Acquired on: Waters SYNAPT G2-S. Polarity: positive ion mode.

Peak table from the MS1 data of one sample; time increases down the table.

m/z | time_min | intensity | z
237.145 | 7.24 | 4.2e2 | -
523.285 | 7.32 | 1.1e3 | -
471.251 | 7.32 | 9.6e2 | -
343.171 | 7.32 | 4.6e2 | -
279.231 | 7.37 | 2.2e3 | -
455.263 | 7.37 | 7.6e2 | -
184.886 | 7.37 | 6.0e2 | -
161.096 | 7.37 | 3.1e2 | -
249.184 | 7.45 | 2.2e3 | -
271.187 | 7.45 | 1.6e3 | -
495.254 | 7.45 | 7.0e2 | -
195.086 | 7.45 | 4.3e2 | -
142.989 | 7.45 | 2.8e2 | -
505.273 | 7.45 | 2.4e2 | -
507.255 | 7.51 | 4.6e2 | -
405.223 | 7.59 | 6.8e2 | -
148.112 | 7.59 | 3.9e2 | -
116.962 | 7.59 | 2.2e2 | -
449.248 | 7.65 | 2.0e3 | -
149.023 | 7.65 | 5.6e2 | -
303.195 | 7.65 | 5.3e2 | -
464.280 | 7.70 | 5.0e2 | -
261.133 | 7.70 | 4.5e2 | -
219.174 | 7.78 | 1.2e3 | -
292.225 | 7.78 | 8.2e2 | -
348.326 | 7.78 | 3.9e2 | -
185.113 | 7.78 | 3.6e2 | -
142.985 | 7.78 | 3.1e2 | -
491.253 | 7.78 | 2.7e2 | -
343.186 | 7.78 | 2.5e2 | -
119.957 | 7.78 | 2.5e2 | -
309.204 | 7.78 | 2.4e2 | -
329.229 | 7.84 | 2.1e3 | -
350.253 | 7.84 | 1.9e3 | 1
336.251 | 7.84 | 8.7e2 | -
143.959 | 7.84 | 6.5e2 | -
293.173 | 7.84 | 4.0e2 | -
108.068 | 7.84 | 2.6e2 | -
109.101 | 7.92 | 3.3e2 | -
125.973 | 7.92 | 3.3e2 | -
300.326 | 7.92 | 3.0e2 | -
279.191 | 7.92 | 2.0e2 | -
365.232 | 7.92 | 1.6e2 | -
329.208 | 7.98 | 1.2e3 | -
305.210 | 7.98 | 3.5e2 | -
268.299 | 7.98 | 2.5e2 | -
104.954 | 7.98 | 2.1e2 | -
289.127 | 7.98 | 2.1e2 | -
415.267 | 7.98 | 1.2e2 | -
337.235 | 8.05 | 1.8e3 | -
258.279 | 8.05 | 1.6e3 | -
285.202 | 8.05 | 1.3e3 | -
280.096 | 8.05 | 3.9e2 | -
186.184 | 8.05 | 3.2e2 | -
311.124 | 8.05 | 3.0e2 | -
245.099 | 8.05 | 2.9e2 | -
265.178 | 8.05 | 2.7e2 | -
229.067 | 8.05 | 2.6e2 | -
140.961 | 8.05 | 2.2e2 | -
221.161 | 8.05 | 1.7e2 | -
307.188 | 8.11 | 1.6e3 | -
112.967 | 8.11 | 4.1e2 | -
116.972 | 8.11 | 3.8e2 | -
133.975 | 8.11 | 3.5e2 | -
146.980 | 8.11 | 2.3e2 | -
319.186 | 8.11 | 2.1e2 | -
331.186 | 8.11 | 2.0e2 | -
437.344 | 8.11 | 2.0e2 | -
117.959 | 8.17 | 1.0e3 | -
259.168 | 8.17 | 9.6e2 | -
101.964 | 8.17 | 5.2e2 | -
449.196 | 8.17 | 2.2e2 | -
145.980 | 8.17 | 1.4e2 | -
286.309 | 8.25 | 1.4e3 | -
385.177 | 8.25 | 1.2e3 | 1
102.954 | 8.25 | 6.1e2 | -
134.070 | 8.25 | 4.8e2 | -
235.205 | 8.25 | 4.6e2 | -
215.889 | 8.25 | 4.3e2 | -
250.183 | 8.25 | 2.2e2 | -
367.245 | 8.30 | 5.6e2 | -
311.127 | 8.30 | 5.2e2 | -
401.152 | 8.30 | 3.8e2 | -
333.203 | 8.30 | 2.4e2 | -
303.103 | 8.30 | 1.5e2 | -
301.140 | 8.38 | 1.3e3 | -
436.345 | 8.38 | 7.6e2 | -
126.960 | 8.38 | 7.5e2 | -
243.886 | 8.38 | 6.0e2 | -
321.204 | 8.38 | 5.0e2 | -
325.198 | 8.38 | 3.8e2 | -
271.187 | 8.38 | 3.5e2 | -
136.112 | 8.38 | 3.2e2 | -
182.961 | 8.38 | 2.7e2 | -
249.145 | 8.38 | 1.4e2 | -
249.181 | 8.44 | 4.9e2 | -
143.981 | 8.44 | 4.4e2 | -
226.949 | 8.44 | 2.7e2 | -
165.113 | 8.44 | 2.6e2 | -
167.986 | 8.44 | 2.6e2 | -
283.225 | 8.44 | 1.9e2 | -
235.168 | 8.52 | 1.4e3 | -
302.077 | 8.52 | 4.3e2 | -
401.148 | 8.52 | 3.5e2 | -
263.197 | 8.58 | 1.2e3 | -
293.208 | 8.58 | 5.5e2 | -
100.510 | 8.63 | 9.1e2 | -
335.218 | 8.71 | 2.1e3 | -
124.964 | 8.71 | 1.9e3 | -
659.372 | 8.71 | 9.3e2 | -
669.391 | 8.71 | 7.2e2 | -
269.208 | 8.77 | 1.9e3 | -
165.991 | 8.77 | 7.5e2 | -
692.397 | 8.85 | 1.2e3 | -
535.324 | 8.85 | 1.1e3 | -
133.063 | 8.91 | 1.6e3 | -
277.214 | 8.91 | 1.0e3 | -
589.312 | 8.91 | 5.3e2 | -
441.225 | 8.91 | 2.9e2 | -
559.314 | 8.99 | 1.2e3 | -
133.086 | 8.99 | 4.3e2 | -
339.158 | 8.99 | 3.6e2 | -
321.239 | 9.05 | 1.1e3 | -
646.386 | 9.05 | 5.6e2 | -
291.230 | 9.11 | 1.4e3 | -
243.883 | 9.11 | 3.7e2 | -
107.061 | 9.11 | 3.6e2 | -
550.429 | 9.19 | 1.8e3 | -
282.279 | 9.19 | 1.4e3 | -
619.434 | 9.19 | 1.2e3 | -
343.221 | 9.19 | 6.3e2 | -
663.462 | 9.19 | 5.2e2 | -
366.240 | 9.25 | 2.1e3 | -
492.294 | 9.25 | 6.8e2 | -
315.229 | 9.25 | 6.5e2 | -
707.490 | 9.25 | 4.5e2 | -
174.090 | 9.25 | 4.5e2 | -
349.233 | 9.25 | 3.4e2 | -
487.358 | 9.33 | 1.2e3 | -
305.244 | 9.33 | 1.2e3 | -
156.042 | 9.33 | 7.1e2 | -
263.236 | 9.33 | 6.8e2 | -
307.224 | 9.33 | 6.6e2 | -
242.847 | 9.33 | 4.1e2 | -
157.084 | 9.33 | 3.9e2 | -
579.347 | 9.38 | 2.0e3 | -
535.322 | 9.38 | 1.9e3 | -
443.332 | 9.38 | 1.7e3 | -
327.099 | 9.38 | 1.6e3 | -
677.476 | 9.38 | 1.6e3 | -
589.423 | 9.38 | 9.0e2 | -
374.300 | 9.38 | 7.2e2 | -
665.293 | 9.38 | 3.5e2 | -
343.130 | 9.46 | 1.6e3 | 1
301.074 | 9.46 | 1.6e3 | -
114.066 | 9.46 | 1.1e3 | -
283.262 | 9.46 | 8.1e2 | -
622.465 | 9.46 | 7.7e2 | -
359.105 | 9.46 | 7.0e2 | -
138.055 | 9.46 | 6.5e2 | -
152.022 | 9.46 | 5.0e2 | -
153.066 | 9.46 | 4.1e2 | -
533.216 | 9.46 | 3.7e2 | -
343.073 | 9.46 | 3.7e2 | -
351.250 | 9.52 | 1.4e3 | -
445.168 | 9.52 | 1.2e3 | -
691.490 | 9.52 | 1.0e3 | 1
501.374 | 9.52 | 8.9e2 | -
735.521 | 9.52 | 8.9e2 | -
319.260 | 9.52 | 7.4e2 | -
350.268 | 9.52 | 6.8e2 | -
136.022 | 9.52 | 5.7e2 | -
377.209 | 9.52 | 3.3e2 | -
362.761 | 9.52 | 2.7e2 | -
399.306 | 9.58 | 2.2e3 | -
187.126 | 9.58 | 1.3e3 | -
261.109 | 9.58 | 1.3e3 | -
216.837 | 9.58 | 1.1e3 | -
664.513 | 9.58 | 7.5e2 | -
220.112 | 9.58 | 7.0e2 | -
427.206 | 9.58 | 6.0e2 | -
393.296 | 9.58 | 4.6e2 | -
258.820 | 9.58 | 4.1e2 | -
771.605 | 9.58 | 4.0e2 | -
443.183 | 9.58 | 3.8e2 | -
152.082 | 9.58 | 3.6e2 | -
141.066 | 9.58 | 3.3e2 | -
313.162 | 9.58 | 3.2e2 | -
256.263 | 9.66 | 2.1e3 | -
531.384 | 9.66 | 2.0e3 | -
171.149 | 9.66 | 1.8e3 | 1
353.207 | 9.66 | 1.7e3 | -
329.226 | 9.66 | 8.8e2 | -
745.589 | 9.66 | 5.9e2 | -
284.814 | 9.66 | 4.3e2 | -
104.070 | 9.66 | 4.2e2 | -
489.192 | 9.66 | 4.1e2 | -
401.142 | 9.66 | 4.1e2 | -
577.244 | 9.66 | 3.9e2 | -
503.333 | 9.66 | 3.9e2 | -
